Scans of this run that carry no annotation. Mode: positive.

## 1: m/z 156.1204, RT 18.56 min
59.0316=17.9%
62.9608=3.0%
72.9371=5.0%
77.0421=27.1%
87.0628=7.7%
105.0733=100.0%
133.1045=30.3%

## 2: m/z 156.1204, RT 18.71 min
59.0316=17.9%
75.0263=4.3%
77.0418=32.2%
87.0625=15.6%
93.0367=3.8%
105.0732=100.0%
115.0946=3.9%
123.8669=3.4%
133.1047=28.7%

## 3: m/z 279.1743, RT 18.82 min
133.1015=9.3%
149.0236=14.0%
159.0808=6.1%
168.0668=5.9%
221.1319=10.3%
237.1644=9.5%
279.1753=100.0%

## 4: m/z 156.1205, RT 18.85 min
59.0316=14.3%
75.0261=3.2%
77.0419=29.1%
87.0627=11.1%
93.0370=4.3%
105.0732=100.0%
133.1045=32.3%

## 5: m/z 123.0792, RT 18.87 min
67.0546=11.3%
74.0965=9.8%
81.0698=19.7%
82.0528=93.3%
123.0807=100.0%

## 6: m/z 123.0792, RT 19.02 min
82.0528=100.0%
123.0802=12.1%

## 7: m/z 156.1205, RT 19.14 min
59.0315=8.7%
62.9900=4.0%
75.0263=4.1%
77.0419=38.5%
81.0004=3.0%
87.0626=5.7%
93.0369=10.9%
98.0476=3.6%
100.0579=2.4%
105.0733=100.0%
115.0944=5.8%
121.0681=2.8%
128.0892=11.5%
133.1046=29.9%
139.0739=2.6%
156.1204=4.6%

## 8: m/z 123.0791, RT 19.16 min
67.0546=2.2%
81.0701=4.3%
82.0527=100.0%
123.0803=23.3%

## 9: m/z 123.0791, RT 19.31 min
60.9807=4.9%
82.0528=100.0%
123.0806=35.7%

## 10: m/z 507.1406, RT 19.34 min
71.9641=4.7%
74.0836=4.9%
123.0244=44.1%
123.0345=11.7%
381.2029=6.7%
417.3421=6.8%
507.1407=100.0%

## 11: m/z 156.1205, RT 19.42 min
59.0315=9.5%
62.9900=5.0%
75.0263=4.6%
77.0419=42.6%
81.0005=2.5%
87.0626=7.1%
93.0369=11.2%
98.0475=3.3%
100.0579=2.3%
105.0732=100.0%
115.0942=5.0%
121.0681=2.3%
128.0892=11.7%
133.1045=28.2%
139.0741=2.4%
156.1216=4.3%

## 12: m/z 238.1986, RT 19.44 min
59.0315=24.9%
61.0107=14.5%
73.0469=18.0%
75.0261=13.3%
77.0419=27.8%
79.0211=8.9%
91.0576=42.0%
93.0368=12.2%
105.0728=2.4%
115.0941=10.2%
133.1046=100.0%
151.1145=2.9%
156.1206=13.6%
197.1721=3.0%
215.1829=47.0%
238.1983=20.5%

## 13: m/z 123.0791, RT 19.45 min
82.0527=100.0%
123.0800=10.1%

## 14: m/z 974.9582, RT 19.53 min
83.0493=9.2%
147.1171=3.0%
188.1559=2.1%
337.0243=2.7%
463.2512=2.1%
466.3532=2.0%
581.2454=15.4%
637.3052=100.0%
654.3336=9.5%
659.2883=97.9%

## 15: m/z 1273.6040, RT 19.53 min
91.0544=2.5%
141.0705=2.2%
147.1174=9.5%
175.0159=2.3%
337.0237=5.3%
581.2429=31.4%
637.3066=100.0%
1273.6063=41.9%

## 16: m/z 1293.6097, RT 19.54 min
128.0391=3.8%
147.1170=8.5%
151.0156=4.2%
337.0235=6.9%
581.2409=8.6%
637.3068=100.0%
638.3105=45.4%
639.3276=4.4%
654.3335=19.8%
655.3297=5.2%
659.2883=94.0%
660.2936=35.7%

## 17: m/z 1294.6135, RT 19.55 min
91.0545=4.1%
119.0852=3.5%
141.0706=6.1%
147.1164=6.4%
187.8025=3.4%
210.8615=3.0%
337.0250=3.9%
581.2427=14.3%
582.2448=5.4%
637.3066=99.0%
637.4065=3.8%
638.3101=100.0%
639.3143=44.4%
640.3149=6.2%
654.3304=11.6%
655.3352=17.9%
659.2885=92.2%
660.2916=83.2%
661.2961=32.7%
913.1224=3.6%
975.4623=3.9%
975.9649=6.4%
976.4603=4.5%
1274.6082=5.4%
1275.6052=4.8%

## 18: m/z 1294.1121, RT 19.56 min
91.0543=2.7%
95.9338=2.6%
117.1583=2.2%
147.1163=5.7%
151.0158=2.5%
199.0063=2.4%
335.2533=2.4%
337.0232=5.0%
390.4606=2.3%
581.2457=14.3%
582.2466=4.0%
637.3065=100.0%
638.3101=56.2%
639.3104=13.3%
654.3303=14.8%
655.3360=9.7%
659.2886=91.6%
660.2917=64.0%
661.2894=11.1%
700.3151=5.6%
975.4596=3.2%
975.9619=10.7%
1274.6104=3.2%
1280.4874=3.2%

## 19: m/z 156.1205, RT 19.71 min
59.0315=8.1%
62.9900=5.0%
75.0264=2.7%
77.0419=40.1%
81.0005=2.4%
87.0625=6.8%
93.0369=11.1%
100.0580=3.3%
105.0733=100.0%
115.0940=4.2%
121.0686=2.2%
128.0892=13.4%
133.1046=27.6%
156.1206=4.7%

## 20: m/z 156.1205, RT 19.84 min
59.0317=10.4%
71.9813=2.7%
72.9494=3.1%
73.9790=2.6%
75.0266=3.0%
77.0420=27.7%
87.0626=5.7%
93.0367=6.5%
98.0476=6.4%
105.0732=100.0%
128.0889=3.4%
133.1043=24.3%
139.0737=7.0%

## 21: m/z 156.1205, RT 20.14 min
50.9569=3.0%
59.0315=13.5%
77.0418=31.7%
87.0621=6.2%
98.0477=19.9%
105.0732=100.0%
110.0715=4.5%
115.0939=4.4%
128.0892=4.7%
133.1046=33.1%
139.0744=14.3%

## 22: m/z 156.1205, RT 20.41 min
59.0317=9.3%
62.9576=4.1%
69.0452=4.2%
77.0418=31.2%
93.0370=4.6%
98.0478=39.1%
105.0732=100.0%
133.1050=29.5%
139.0743=27.4%

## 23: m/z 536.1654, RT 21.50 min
68.0083=2.3%
73.0470=49.4%
91.0576=71.4%
114.0738=3.4%
149.0454=20.9%
167.0558=49.5%
171.8690=2.8%
174.9789=3.0%
223.0655=3.5%
225.0432=17.5%
227.0211=4.4%
239.0950=3.4%
265.0190=3.1%
267.0000=24.6%
281.0527=14.8%
283.0308=25.4%
299.0623=100.0%
336.6973=2.5%
344.9774=21.5%
359.0287=5.8%
415.0381=29.3%
425.0706=2.9%
503.1072=40.0%
519.1395=35.6%
536.1669=79.5%

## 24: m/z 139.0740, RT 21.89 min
57.0213=24.0%
58.0291=5.6%
97.0644=2.6%
98.0477=100.0%
122.0957=2.8%
124.0681=2.6%
139.0742=4.9%

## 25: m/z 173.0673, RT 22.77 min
58.0655=2.1%
58.9982=2.5%
80.9928=6.5%
82.0140=60.2%
99.0033=12.3%
100.0246=100.0%
100.1122=9.6%
104.0088=9.9%
117.9699=2.6%
118.0351=14.8%
122.0196=46.3%
123.0408=15.6%
128.1433=3.6%
132.0036=16.0%
150.0145=52.1%

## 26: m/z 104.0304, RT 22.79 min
60.9581=100.0%
64.8908=2.6%
72.0093=12.7%
81.0146=40.5%
85.8864=4.0%
90.0198=19.6%

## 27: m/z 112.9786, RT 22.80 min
71.9522=13.2%
80.9955=13.1%
90.0010=100.0%
99.0062=45.6%

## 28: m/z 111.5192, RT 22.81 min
57.9352=4.3%
58.9329=2.6%
67.9903=13.1%
78.9992=12.3%
79.9968=4.7%
88.0045=100.0%
89.0022=74.6%
91.0064=3.6%
97.0096=22.5%
98.0075=27.3%
100.0112=24.1%
102.9467=3.8%

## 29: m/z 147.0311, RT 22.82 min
60.9869=5.7%
64.9276=19.4%
78.9973=3.4%
80.9930=2.4%
105.9538=3.2%
106.0045=5.8%
123.9647=34.3%
124.0153=100.0%
142.0257=4.8%
147.0313=5.7%

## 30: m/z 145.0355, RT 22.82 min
60.9869=4.8%
62.9295=48.6%
72.0093=2.1%
78.9972=4.7%
80.9401=2.4%
80.9930=2.5%
81.0145=3.9%
97.0080=2.5%
103.9558=8.8%
104.0088=5.8%
121.9665=100.0%
122.0196=48.6%
131.9621=2.9%

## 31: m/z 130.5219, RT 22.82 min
67.9352=4.2%
68.9936=3.1%
72.9372=3.2%
77.9990=35.8%
85.0071=10.7%
87.0043=100.0%
90.9480=3.0%
96.0095=4.1%
113.9640=34.5%
126.9723=5.7%

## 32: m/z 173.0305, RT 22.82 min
60.9869=4.4%
78.9972=3.5%
80.9929=11.1%
99.0035=21.7%
104.0090=14.9%
108.9878=3.3%
122.0196=66.9%
132.0038=29.3%
150.0145=100.0%
173.0302=3.9%

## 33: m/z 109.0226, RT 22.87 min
67.9958=3.5%
70.9420=4.1%
77.0012=26.7%
86.0066=100.0%
88.9526=4.9%
95.0118=5.9%
106.9631=2.9%

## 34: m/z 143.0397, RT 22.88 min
56.9653=34.8%
61.0075=6.6%
70.0128=40.5%
79.0181=100.0%
88.0234=22.9%
120.0239=4.7%

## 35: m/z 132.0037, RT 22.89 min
57.9353=3.5%
69.9939=2.2%
72.9372=2.3%
78.9991=11.9%
79.9969=3.9%
88.0045=100.0%
89.0022=42.1%
91.0090=3.2%
97.0099=27.0%
98.0076=18.1%
99.0035=10.2%
100.0146=15.1%
115.9642=37.1%
116.9732=12.3%
117.9597=11.7%
118.9676=3.4%
122.0198=17.8%

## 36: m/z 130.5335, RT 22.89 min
68.9936=4.5%
72.9372=3.2%
77.9990=45.5%
85.0071=3.0%
87.0042=100.0%
90.9479=3.8%
110.0202=2.3%
113.9639=35.0%

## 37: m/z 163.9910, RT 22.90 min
58.9984=4.5%
82.0140=24.2%
100.0246=100.0%
113.9639=8.8%
117.9571=2.0%
118.0351=38.6%
123.0407=12.1%
131.9745=4.2%
140.9729=19.8%
141.0511=4.1%

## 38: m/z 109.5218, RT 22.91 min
68.9938=3.1%
72.9373=5.0%
74.9977=4.3%
77.9990=30.5%
86.0067=3.4%
87.0043=100.0%
90.9479=4.4%
96.0097=5.5%

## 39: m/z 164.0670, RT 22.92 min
58.9982=4.5%
72.9374=3.4%
81.9355=2.1%
82.0140=28.4%
100.0246=100.0%
113.9641=8.3%
118.0352=36.8%
123.0405=9.2%
140.9727=14.3%
141.0510=3.4%

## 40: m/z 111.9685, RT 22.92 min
59.9306=2.9%
70.9422=3.5%
79.9967=11.8%
89.0021=100.0%
98.0075=46.2%

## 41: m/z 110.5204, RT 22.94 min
68.9937=4.2%
72.9372=10.0%
77.9989=24.7%
87.0043=100.0%
88.0044=12.2%
90.9479=11.2%
96.0097=5.7%
99.0141=9.2%
108.9586=6.2%

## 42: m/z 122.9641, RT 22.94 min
56.9653=100.0%
59.0067=9.7%
61.0077=2.3%
68.0088=2.2%
68.0119=14.3%
70.0128=39.2%
77.0171=6.1%
79.0181=88.9%
82.0141=5.1%
88.0234=28.3%
100.0247=16.3%
118.0352=4.7%

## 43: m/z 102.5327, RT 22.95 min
56.9653=100.0%
59.0067=5.1%
68.0119=19.0%
70.0128=6.6%
77.0175=3.6%
79.0180=22.1%
88.0233=5.4%

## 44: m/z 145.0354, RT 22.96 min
60.9869=8.4%
62.9294=19.8%
78.9973=10.6%
80.9928=5.0%
81.0145=2.6%
97.0079=6.5%
99.0033=4.9%
103.9557=3.4%
104.0088=8.4%
121.9664=44.4%
122.0195=100.0%
145.0356=3.0%

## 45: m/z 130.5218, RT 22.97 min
68.9935=4.2%
72.9373=3.5%
77.9990=41.4%
87.0043=100.0%
90.9479=2.9%
96.0096=2.7%
113.9640=34.8%

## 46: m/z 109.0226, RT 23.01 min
67.9960=3.0%
70.9420=3.6%
77.0012=26.3%
86.0066=100.0%
88.9525=4.5%
95.0119=7.0%
106.9632=2.5%

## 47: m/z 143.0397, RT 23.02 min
56.9653=31.0%
61.0075=7.1%
70.0128=38.3%
79.0181=100.0%
88.0234=25.8%
97.0078=3.2%
102.0341=2.3%
120.0239=7.3%

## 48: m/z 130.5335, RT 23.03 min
68.9935=4.0%
72.9372=2.8%
77.9989=43.6%
87.0042=100.0%
90.9478=3.6%
113.9639=32.6%

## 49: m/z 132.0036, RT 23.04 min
57.9352=3.8%
69.9938=2.3%
72.9373=9.1%
78.9991=9.7%
79.9968=5.2%
88.0044=100.0%
89.0021=43.2%
90.9479=19.2%
91.0087=2.3%
97.0098=41.1%
98.0074=13.1%
99.0034=18.2%
100.0145=22.6%
108.9586=5.7%
111.0203=4.4%
113.9635=8.1%
115.9643=34.4%
116.9719=8.8%
117.9596=11.9%
118.9677=4.3%
122.0196=28.8%

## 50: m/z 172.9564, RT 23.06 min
72.9300=2.1%
72.9371=2.4%
78.9973=2.1%
80.9930=14.4%
89.9401=2.6%
90.9034=53.3%
99.0034=24.0%
104.0089=14.9%
107.9509=2.9%
108.9142=6.6%
108.9879=3.4%
122.0194=67.6%
131.9301=31.4%
132.0039=28.5%
148.9773=3.6%
149.9406=34.8%
149.9794=7.8%
150.0145=100.0%

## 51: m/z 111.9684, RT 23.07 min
79.9969=10.8%
89.0021=100.0%
97.9557=2.7%
98.0074=41.7%
99.0631=3.5%
100.9568=3.3%

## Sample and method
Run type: medium control
Data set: Chinese Hunan Fuzhuan brick tea project datasets
